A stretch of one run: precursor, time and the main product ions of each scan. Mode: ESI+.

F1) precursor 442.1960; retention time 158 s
195.0911,43 196.0928,6 209.1047,12 210.1130,3 221.1066,2
223.1212,4 235.1223,5 240.1477,2 250.1339,6 264.1508,3
266.1646,100 267.1676,20 278.1649,3 442.2007,3

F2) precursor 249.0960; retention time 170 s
104.9998,14 111.0070,80 112.0110,8 115.0416,5 129.0163,3
133.0493,14 139.0013,100 140.0057,10 157.0129,12 157.0482,5
185.0370,3

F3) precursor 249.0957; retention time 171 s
105.0007,7 111.0067,88 112.0121,8 113.0123,3 115.0370,4
129.0188,9 133.0476,14 139.0023,100 140.0030,7 157.0114,10
157.0486,8 185.0457,2

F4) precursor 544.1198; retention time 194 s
92.0491,4 122.0585,17 140.0685,9 152.0690,38 153.0594,3
153.0741,4 170.0777,6 184.0414,41 185.0480,9 186.0530,2
334.1181,2 335.1042,9 368.0873,100 369.0871,23 369.1390,3
370.0922,4

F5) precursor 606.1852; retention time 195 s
177.0584,5 183.0258,8 195.0624,8 207.0639,100 208.0237,4
208.0641,14 275.1281,16 276.1223,7 285.1096,7 303.1233,14
315.0855,12 321.1292,9 410.1208,4 428.1387,8

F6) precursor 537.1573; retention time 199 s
102.0561,5 207.0623,7 209.0728,6 229.0116,5 229.0457,52
230.0482,8 297.1104,6 298.1228,7 343.0726,12 343.1140,100
344.1173,21 345.1217,6 359.1120,10 361.1184,22 369.1168,5
395.0896,5

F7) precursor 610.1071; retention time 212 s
134.0589,3 136.0748,7 188.0802,7 190.0966,4 198.0205,17
199.0224,3 226.0377,7 236.0510,3 237.9838,5 255.9946,6
274.0051,26 296.0690,100 297.0718,15 298.0658,6 318.0511,88
319.0525,3 334.0171,6 352.0275,20 353.0298,3 370.0375,10
388.0471,3 551.0563,3

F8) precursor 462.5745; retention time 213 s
108.0438,8 134.0594,27 136.0745,17 188.0803,21 190.0169,16
190.0966,9 194.0372,10 198.0208,40 208.0270,22 226.0378,82
227.0398,8 237.9826,22 244.0482,13 255.9935,21 274.0048,100
275.0090,9 296.0690,66 297.0749,9 298.0700,9 334.0167,7
352.0276,22 370.0357,16

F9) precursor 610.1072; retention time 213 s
134.0581,4 136.0746,4 188.0810,5 198.0208,10 226.0372,6
237.9820,4 255.9941,3 274.0044,16 296.0684,55 297.0721,8
298.0664,3 318.0503,100 319.0543,5 334.0143,4 352.0285,9
370.0383,6 388.0501,2

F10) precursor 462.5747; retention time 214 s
108.0438,14 134.0587,17 156.0090,8 160.0829,6 188.0812,16
190.0150,9 190.0961,7 194.0356,10 198.0219,39 208.0294,14
226.0386,67 237.9846,10 244.0466,11 255.9981,21 274.0051,100
275.0064,14 275.9976,8 296.0699,64 297.0216,7 297.0720,8
352.0243,12 370.0388,15

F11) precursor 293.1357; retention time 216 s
108.0429,42 134.0578,100 145.0527,8 146.0684,16 147.0769,20
154.0586,5 160.0836,27 160.9871,8 162.0681,8 169.0869,9
170.0756,5 188.0836,15 194.0292,7 197.0833,10 198.0200,27
245.0997,7

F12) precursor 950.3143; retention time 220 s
167.0332,7 179.0336,3 196.0598,3 197.0425,7 207.0647,11
215.0542,5 232.0799,3 256.0804,5 274.0909,100 275.0920,13
275.1266,5 292.1012,37 293.1048,4 303.1226,12 304.1216,2
321.1306,22 322.1326,4

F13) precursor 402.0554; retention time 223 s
111.0288,6 126.0554,3 133.9655,4 135.0530,9 138.0530,4
149.0667,3 154.0490,54 155.0526,5 177.0788,7 185.0248,5
185.0509,100 186.0520,5 196.0905,3 197.0724,4 209.1058,7
218.0114,13 219.0146,4 254.9280,3 258.9597,3 275.0825,4
299.1355,3 395.9749,4

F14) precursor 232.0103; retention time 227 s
121.0402,3 122.0463,7 133.0375,26 134.0466,100 135.0503,13
148.9869,5 149.0344,93 150.0408,40 151.0491,5 152.0382,5
164.0034,7 165.0117,14 181.0052,12 182.0152,8 184.0071,5
184.0446,27 185.0502,4 199.0309,52 200.0392,81 201.0379,5
215.0038,4 232.0079,28

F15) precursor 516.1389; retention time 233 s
177.0551,3 195.0630,6 207.0638,100 208.0673,14 229.0464,7
235.0408,2 275.1247,13 285.1101,4 287.0424,2 303.1225,14
304.1206,2 321.1308,10 343.1138,65 344.1196,2 359.0790,4
369.1208,3 377.0900,15 378.0952,4 395.1020,4

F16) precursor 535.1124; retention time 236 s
207.0518,4 233.0106,6 251.0204,8 269.0334,23 287.0435,27
299.0419,12 301.0556,14 310.0607,4 315.0896,5 333.0616,7
333.1086,6 341.0775,6 351.1076,30 353.0886,4 359.0799,36
369.1202,37 370.1184,5 374.1293,4 377.0883,100 378.0911,17
395.1018,45 396.1045,6

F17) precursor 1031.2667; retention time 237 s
221.0002,2 343.1093,7 359.0826,16 360.0790,2 365.0959,3
377.0895,100 378.0878,20 395.0502,3 395.1010,42 396.1066,4
400.1117,4 519.1298,3 535.1126,20 536.1229,6 553.1432,4
554.1437,3 565.1467,3 679.2065,58 680.2100,20 681.2273,5
855.2489,3 1027.0312,2

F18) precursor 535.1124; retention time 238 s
207.0527,6 233.0112,7 251.0097,7 269.0335,22 283.0479,7
287.0456,41 299.0349,7 301.0546,7 313.0572,7 315.0856,7
333.0972,7 343.0914,7 351.1094,18 352.1038,5 359.0808,21
369.1177,35 370.1187,12 377.0893,100 378.0954,15 395.0982,45
396.1062,6 400.1094,9

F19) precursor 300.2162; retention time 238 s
85.0289,36 111.1187,6 133.0594,6 159.0436,51 177.0530,53
182.9424,6 187.0604,6 196.0829,5 207.0624,100 211.1187,5
221.0794,5 224.0259,5 225.0864,6 269.0377,10 271.1488,7
285.1119,7 300.2191,9

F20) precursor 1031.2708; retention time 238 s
221.0028,3 287.0478,4 343.1218,6 344.1213,3 359.0774,17
360.0778,3 377.0892,100 378.0959,16 379.0932,4 388.0739,3
395.0431,3 395.1023,44 396.1021,9 519.1396,4 535.1143,12
536.1261,4 553.1234,3 679.2098,48 680.1989,15 681.2185,5
855.2331,3 1014.3808,3

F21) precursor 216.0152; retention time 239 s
111.0133,8 133.0343,6 134.0444,8 137.0167,40 138.0222,8
151.1105,6 165.0109,43 166.0179,100 167.0225,5 168.0158,7
216.0144,31

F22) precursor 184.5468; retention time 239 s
80.0487,3 94.0654,3 106.0600,3 108.0416,3 109.0532,2
110.0051,3 110.0575,4 111.0092,2 122.0587,7 134.0474,8
136.0393,13 137.0160,51 138.0236,7 138.0532,48 139.0116,3
139.0598,4 152.0705,8 154.0484,18 165.0111,43 166.0190,100
167.0213,7 168.0155,4

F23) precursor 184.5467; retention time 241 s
93.0511,4 106.0677,7 107.9495,4 108.0434,5 109.0495,6
134.0464,12 136.0396,16 137.0146,47 138.0552,70 139.0114,8
139.0554,7 146.9996,5 152.0686,16 154.0500,28 163.9472,4
165.0086,60 166.0196,100 167.0177,10 168.0118,4

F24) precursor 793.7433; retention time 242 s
101.0701,18 169.0977,14 183.1501,38 185.0565,20 185.0885,37
197.1292,24 211.1473,24 213.0867,100 214.0867,18 228.1743,14
284.1237,78 339.2002,48 340.1977,17 377.0889,25 395.1002,15
399.0771,14 399.1495,16 410.2374,12 443.1385,33 514.1809,40
763.9207,18 764.4376,21

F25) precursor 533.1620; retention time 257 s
197.0801,7 198.0800,2 207.0618,3 229.0450,20 230.0464,3
357.1305,100 358.1321,17 359.1389,3

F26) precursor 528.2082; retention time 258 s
149.1282,3 151.0747,3 161.1336,4 162.1143,3 163.1125,5
175.1508,4 182.0631,4 185.0829,5 195.0629,9 197.0795,100
198.0829,5 207.0649,70 208.0674,18 237.1110,4 275.1248,16
303.1190,12 304.1222,4 321.1320,13 321.2556,4 322.1369,4
339.2601,6 414.2979,11

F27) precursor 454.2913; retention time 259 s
105.0683,13 143.0832,6 175.1400,7 183.1158,5 213.1654,7
215.1803,11 279.1270,10 297.1386,10 321.2534,10 322.2629,9
339.2722,15 454.2952,100

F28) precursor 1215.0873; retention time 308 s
126.0523,12 130.0645,7 138.0552,14 167.0306,17 168.0414,7
168.0616,10 179.0381,7 186.0744,32 189.0830,16 197.0440,11
198.0476,8 204.0850,27 214.0659,7 217.0817,19 232.0881,7
238.0780,10 256.0819,12 274.0900,100 275.0940,14 292.1024,21
293.1077,11 366.1420,7

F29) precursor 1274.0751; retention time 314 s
119.0820,12 129.1013,28 136.0746,11 195.0767,13 226.1181,21
230.1136,100 231.1162,13 242.1851,15 245.0759,11 354.1774,23
358.1701,76 462.2167,29 469.2036,19 575.3076,20 598.2464,12
674.3774,13 709.2761,12 729.2891,13 761.4038,30 762.4067,15
874.4951,19 875.4791,13

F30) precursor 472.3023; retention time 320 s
110.1046,7 184.0743,7 311.1971,6 415.2869,8 431.2378,6
454.2985,6 472.3020,100

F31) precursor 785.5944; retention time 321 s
107.0835,3 120.0785,6 135.1144,5 147.1154,6 149.1320,4
153.0862,3 161.1293,5 175.1522,3 184.0709,59 201.1576,3
203.1789,3 207.1364,4 215.1749,4 221.1506,5 229.1947,5
243.2079,3 275.2014,5 321.2560,3 339.2643,6 340.2780,3
357.2786,100 358.2803,19

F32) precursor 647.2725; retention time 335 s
189.1026,4 190.0878,6 205.0924,4 215.0791,3 229.1005,4
241.1301,5 255.1100,9 271.1413,7 283.1067,4 284.1067,4
286.1348,5 299.1380,100 300.1389,18 301.1276,4 301.1483,5
327.1386,5 441.1631,10 443.1836,9 444.1840,4 515.2270,4
644.0125,3 647.2711,19

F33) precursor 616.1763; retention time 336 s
243.1094,1 307.7547,1 498.1495,4 499.1725,1 540.0159,3
543.1407,2 544.1444,1 555.1671,2 556.1749,2 557.0781,3
557.1636,55 558.1633,25 559.1653,6 614.1855,9 616.1756,100

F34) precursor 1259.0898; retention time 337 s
120.0796,18 129.1014,6 130.0466,9 136.0717,6 147.0762,11
169.0973,8 219.1426,5 229.1149,7 247.1496,6 248.1239,21
249.1187,7 270.1452,17 288.1547,5 398.2040,11 416.2122,100
417.2154,23 418.2260,8 440.2134,14 441.2203,10 544.2707,10
702.3293,8 944.4675,6

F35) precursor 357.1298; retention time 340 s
97.1014,3 147.1179,3 149.0211,3 199.0357,3 207.1098,3
214.0230,3 229.0452,100 230.0512,10 230.8665,3 265.1021,3
357.1304,98

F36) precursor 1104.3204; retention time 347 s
120.0793,55 129.1033,19 130.0481,10 136.0741,55 147.0759,25
169.0962,14 173.1278,13 216.0990,14 219.1470,10 229.1176,12
230.1127,16 248.1226,57 270.1451,29 311.1372,13 311.1707,13
398.2000,29 399.2085,11 416.2119,100 417.2148,25 422.2034,10
440.2157,28 702.3356,20

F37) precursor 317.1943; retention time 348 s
95.0476,22 97.0625,10 113.0575,20 123.0449,7 124.0486,3
125.0594,3 141.0534,100 142.0572,10 169.0477,49 170.0505,6
183.0228,4 187.0500,3 284.0394,3

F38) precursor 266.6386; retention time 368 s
104.1062,46 112.9913,21 124.9988,15 131.0003,13 135.0428,61
136.9289,29 149.0105,12 153.0563,46 154.9393,19 162.9450,16
167.0696,23 172.9484,12 184.0728,100 188.9273,12 190.9622,55
192.1148,11 193.1239,12 198.9696,15 216.9785,29 223.1315,92
224.1381,18 228.9764,19

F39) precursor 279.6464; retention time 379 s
86.0947,8 104.1068,34 112.9902,10 124.9995,20 131.0016,8
136.9315,10 149.0110,12 154.9433,8 162.9469,10 167.0227,6
172.9509,17 184.0729,100 185.0751,9 190.9623,47 192.9552,7
198.9662,21 210.9656,9 214.9630,6 216.9780,48 228.9758,17
240.0990,6 254.9924,6

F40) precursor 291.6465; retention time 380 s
86.0930,4 104.1050,27 124.9985,11 131.0007,8 136.9311,6
149.0102,8 154.9427,12 162.9467,14 163.0189,7 166.0592,5
167.0186,5 172.9506,16 180.9567,14 181.0241,8 184.0724,100
185.0764,6 190.9617,26 198.9674,19 216.9784,36 228.9766,12
244.0256,7 258.0410,4

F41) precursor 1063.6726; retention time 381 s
104.1064,23 184.0725,45 185.0755,2 483.2484,3 502.3297,5
520.3391,100 521.3427,26 522.3446,4 526.3286,4 542.3217,9
543.3248,3 544.3391,93 545.3433,26 546.3468,5 1063.6721,18

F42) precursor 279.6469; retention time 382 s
86.0976,16 95.0876,5 104.1056,43 112.9925,10 124.9997,15
131.0009,17 136.9289,11 149.0098,19 154.9389,9 162.9423,9
163.0111,7 167.0249,5 172.9523,10 180.9575,8 184.0725,100
190.9630,39 192.9553,9 198.9680,20 216.9778,59 228.9769,14
244.0255,4 246.9856,7

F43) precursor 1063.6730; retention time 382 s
104.1064,57 184.0731,68 185.0714,4 198.0919,4 483.2460,30
484.2384,5 502.3335,10 507.2448,5 520.3388,100 521.1701,4
521.3409,31 526.3314,7 534.3582,5 542.3184,43 543.3256,14
544.3397,89 545.2841,4 545.3440,26 546.3475,4 558.3509,4
566.3050,4 1061.6483,5

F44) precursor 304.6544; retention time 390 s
104.1046,27 112.9876,10 124.9948,20 130.9988,12 136.9291,9
149.0093,11 165.0061,15 166.0574,8 167.0217,8 172.9498,12
174.0420,8 180.9580,9 181.0243,9 184.0723,100 190.9607,42
210.9639,8 216.9818,40 217.9777,8 228.9765,21 239.9922,8
258.0441,13 269.1075,10

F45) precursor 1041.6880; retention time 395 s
104.1062,30 184.0730,55 185.0757,3 258.1100,2 459.2481,6
478.3279,6 496.3397,100 497.3438,23 498.3497,3 518.3215,10
519.3227,4 528.3472,5 544.3370,4 546.3552,85 547.3586,27
548.3599,5 568.3403,2 1041.6912,11

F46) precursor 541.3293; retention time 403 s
86.0963,3 104.1062,54 146.9809,18 163.0144,3 184.0721,14
198.9637,3 216.9769,5 240.0990,4 334.9594,3 339.2185,4
339.2872,25 340.2956,3 441.2345,2 445.2019,2 475.2125,9
476.2156,3 485.2628,100 486.2669,6 501.2278,2 504.2774,5
504.3433,15 505.3468,5

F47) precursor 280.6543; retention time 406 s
86.0972,8 104.1059,27 105.0011,7 112.9911,22 121.0318,7
125.0000,10 130.9966,11 136.9311,18 149.0210,100 150.0271,28
154.9422,12 162.9472,8 172.9521,22 180.9569,9 184.0725,66
190.9607,32 192.9618,8 196.9504,6 198.9647,17 210.9624,5
216.9816,52 228.9745,18

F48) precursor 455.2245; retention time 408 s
112.9651,5 184.0744,6 216.9824,4 267.1589,7 275.1537,5
285.1678,5 311.1543,7 337.2074,4 343.1984,7 394.2205,5
411.2309,33 455.2241,100

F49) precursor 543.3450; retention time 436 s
86.0956,4 104.1066,40 146.9813,24 184.0720,16 216.9771,6
240.0975,2 299.0600,14 300.0666,4 301.0604,5 341.3053,21
342.3043,3 443.2523,3 487.2784,100 488.2802,6 506.3681,6

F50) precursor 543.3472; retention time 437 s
86.0952,4 104.1057,38 105.1059,4 124.9984,3 146.9813,23
184.0726,39 185.0795,5 281.0468,7 283.0517,3 299.0608,23
300.0553,4 341.3061,28 342.3027,3 483.2466,3 485.2664,5
487.1668,4 487.2790,100 488.2891,6 506.3740,4 526.3311,3

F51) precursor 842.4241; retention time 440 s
89.0620,8 104.1044,5 133.0864,12 146.9803,14 147.0470,6
177.1136,8 184.0727,48 185.0783,5 189.0877,4 235.0925,4
281.0493,16 282.0470,4 299.0603,100 300.0607,20 301.0607,17
502.3383,8 526.3315,6 577.5223,4 599.4847,5 722.5129,4
782.5629,11 783.5886,6

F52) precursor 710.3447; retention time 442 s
89.0595,6 119.0498,4 133.0819,7 145.0649,5 147.0494,16
177.1100,3 178.1050,4 184.0721,24 191.0696,6 221.1377,4
235.0947,3 281.0493,14 298.9973,4 299.0606,100 300.0641,34
301.0571,16 323.0969,7 327.0851,4 337.2001,5 381.2475,4
707.4537,3

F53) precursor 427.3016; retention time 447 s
86.0826,5 105.0715,4 107.0774,4 136.9909,4 163.0150,4
172.9749,4 184.0709,11 185.0612,5 189.0035,7 198.9693,4
207.0651,5 216.9776,7 263.2484,5 283.1429,5 337.1893,9
341.2343,4 343.1927,20 344.1918,13 363.2167,6 427.3014,100

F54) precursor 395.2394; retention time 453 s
81.0703,4 82.0701,4 98.9827,5 124.9878,4 184.0718,31
185.0773,4 186.0721,4 236.2316,7 262.2441,5 265.2669,4
285.1698,9 303.1818,24 339.1792,9 393.2238,20 395.2379,100

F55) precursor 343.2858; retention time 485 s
98.9835,5 124.9988,19 167.0491,3 184.0729,100 185.0713,6
264.2671,49 265.2708,18

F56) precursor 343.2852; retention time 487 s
81.0677,3 86.0961,3 96.0819,4 97.1011,3 109.0929,3
124.9978,21 166.0623,6 184.0728,100 185.0747,7 264.2651,44
265.2647,7 266.2770,3

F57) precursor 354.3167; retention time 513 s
77.0029,3 86.0967,7 124.9982,19 184.0725,100 185.0769,6
207.0139,4 236.2358,3 256.2548,3 262.2555,4 263.2601,6
264.2675,48 265.2616,5

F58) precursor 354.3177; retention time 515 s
104.1085,5 120.9664,5 124.0101,4 124.9997,14 184.0722,100
185.0769,11 236.2360,9 262.2456,6 263.2583,7 264.2670,55
265.2747,15

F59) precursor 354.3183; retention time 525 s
86.0450,6 86.0935,5 125.0008,17 184.0721,100 185.0709,8
218.8673,6 263.2570,9 264.2708,22

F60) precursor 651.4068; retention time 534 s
124.9951,8 130.9952,6 157.1192,5 184.0725,100 185.0755,19
279.2340,7 521.2670,5 595.3511,6 649.3878,15 651.4060,99

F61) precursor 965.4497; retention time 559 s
133.0869,18 145.0674,14 147.0461,50 177.1125,7 184.0716,13
189.0936,13 191.0770,9 195.0459,7 251.0572,5 283.1733,6
299.0583,11 309.1895,7 367.9285,6 416.0309,5 613.3424,6
789.4579,5 965.4437,100

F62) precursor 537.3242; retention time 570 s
91.0559,3 253.0408,78 254.0470,5 255.0573,3 271.0488,6
281.2939,8 282.2775,36 283.2592,4 283.2850,6 299.3034,6
307.1132,3 309.1043,100 310.1065,17 311.1076,3 327.1157,9
350.1434,3 363.1728,4 365.1662,98 366.1676,22 383.1554,3
421.2316,13 499.2723,17

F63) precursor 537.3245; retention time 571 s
147.1200,7 251.0419,4 253.0419,100 254.0431,9 255.0439,5
256.2602,8 271.0512,9 281.2882,7 282.2772,79 283.2764,10
284.2957,9 299.3031,7 309.1034,97 310.1040,28 311.2918,11
327.1202,5 365.1662,66 366.1667,15 421.2265,12 499.2683,9

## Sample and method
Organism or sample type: Homo sapiens
Instrument: maXis
Run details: material: plasma
Study: S aureus infection biomarkers
MassIVE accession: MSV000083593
